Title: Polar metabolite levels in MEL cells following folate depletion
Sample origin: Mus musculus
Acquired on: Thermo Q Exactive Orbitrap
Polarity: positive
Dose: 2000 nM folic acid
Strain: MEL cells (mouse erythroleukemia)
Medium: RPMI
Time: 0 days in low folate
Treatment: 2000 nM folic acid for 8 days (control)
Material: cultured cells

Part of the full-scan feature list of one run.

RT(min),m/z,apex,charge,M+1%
5.51,236.164,7.0e4,-,-
5.51,707.540,6.9e4,-,-
5.51,250.051,6.5e4,-,-
5.51,768.587,6.3e4,-,-
5.51,201.123,6.3e4,-,-
5.54,176.066,2.2e5,-,-
5.54,196.072,9.3e4,-,-
5.54,126.066,8.2e4,-,-
5.54,180.102,8.1e4,-,-
5.54,377.251,6.9e4,-,-
5.56,234.077,3.2e5,-,-
5.56,209.092,3.1e5,-,-
5.56,243.170,1.9e5,-,-
5.56,139.113,1.6e5,-,-
5.56,138.122,1.6e5,-,-
5.56,186.149,1.5e5,-,-
5.56,141.123,1.1e5,-,-
5.56,129.066,9.0e4,-,-
5.56,772.583,8.7e4,-,-
5.56,789.616,7.8e4,-,-
5.56,280.162,7.1e4,-,-
5.56,195.088,6.9e4,-,-
5.56,342.169,6.7e4,-,-
5.56,171.185,6.2e4,-,-
5.56,292.284,6.2e4,-,-
5.59,132.097,2.3e5,-,-
5.59,252.102,2.2e5,-,-
5.59,140.126,2.0e5,-,-
5.59,290.123,1.2e5,-,-
5.59,189.123,7.7e4,-,-
5.59,260.107,7.5e4,-,-
5.59,255.145,7.3e4,-,-
5.59,172.097,6.8e4,-,-
5.59,371.237,6.2e4,-,-
5.59,469.436,1.5e5,1,29
5.61,221.092,2.7e5,-,-
5.61,188.092,2.0e5,-,-
5.61,139.125,1.0e5,-,-
5.61,377.203,7.8e4,-,-
5.61,230.175,7.6e4,-,-
5.61,203.183,6.3e4,-,-
5.63,647.458,1.5e5,1,50
5.63,155.107,1.0e5,-,-
5.63,142.123,9.2e4,-,-
5.63,86.060,7.0e4,-,-
5.63,201.087,7.0e4,-,-
5.63,184.133,6.8e4,-,-
5.63,190.126,6.8e4,-,-
5.63,748.611,6.6e4,-,-
5.63,102.091,6.5e4,-,-
5.63,193.133,6.2e4,-,-
5.63,142.086,6.2e4,-,-
5.64,259.103,6.8e5,-,-
5.66,290.134,1.1e5,-,-
5.66,156.077,7.9e4,-,-
5.66,148.097,7.8e4,-,-
5.66,155.118,7.6e4,-,-
5.66,288.119,7.3e4,-,-
5.66,253.979,7.0e4,-,-
5.68,169.108,7.0e4,-,-
5.68,144.927,6.5e4,-,-
5.71,112.087,3.2e5,-,-
5.71,98.071,2.2e5,-,-
5.71,137.082,1.4e5,-,-
5.71,128.045,9.7e4,-,-
5.71,145.097,9.5e4,-,-
5.71,122.071,9.3e4,-,-
5.71,181.108,8.1e4,-,-
5.71,163.098,7.8e4,-,-
5.71,138.066,7.5e4,-,-
5.71,152.082,7.5e4,-,-
5.71,127.087,7.2e4,-,-
5.71,189.113,7.1e4,-,-
5.71,167.093,7.0e4,-,-
5.71,390.203,6.8e4,-,-
5.71,168.077,6.7e4,-,-
5.73,210.196,5.5e5,-,-
5.73,73.076,5.1e5,-,-
5.73,205.126,3.4e5,-,-
5.73,140.082,1.9e5,-,-
5.73,154.097,1.2e5,-,-
5.73,126.066,1.1e5,-,-
5.73,136.087,1.1e5,-,-
5.73,101.071,1.1e5,-,-
5.73,207.124,1.1e5,-,-
5.73,170.092,1.0e5,-,-
5.73,97.076,1.0e5,-,-
5.73,179.093,9.7e4,-,-
5.73,246.133,9.4e4,-,-
5.73,113.071,7.9e4,-,-
5.73,98.096,7.8e4,-,-
5.73,126.102,7.5e4,-,-
5.73,125.107,7.2e4,-,-
5.73,242.175,6.7e4,-,-
5.73,202.108,6.6e4,-,-
5.73,306.300,6.4e4,-,-
5.75,162.068,1.9e5,-,-
5.75,196.072,7.2e4,-,-
5.75,76.076,6.8e4,-,-
5.75,372.065,6.6e4,-,-
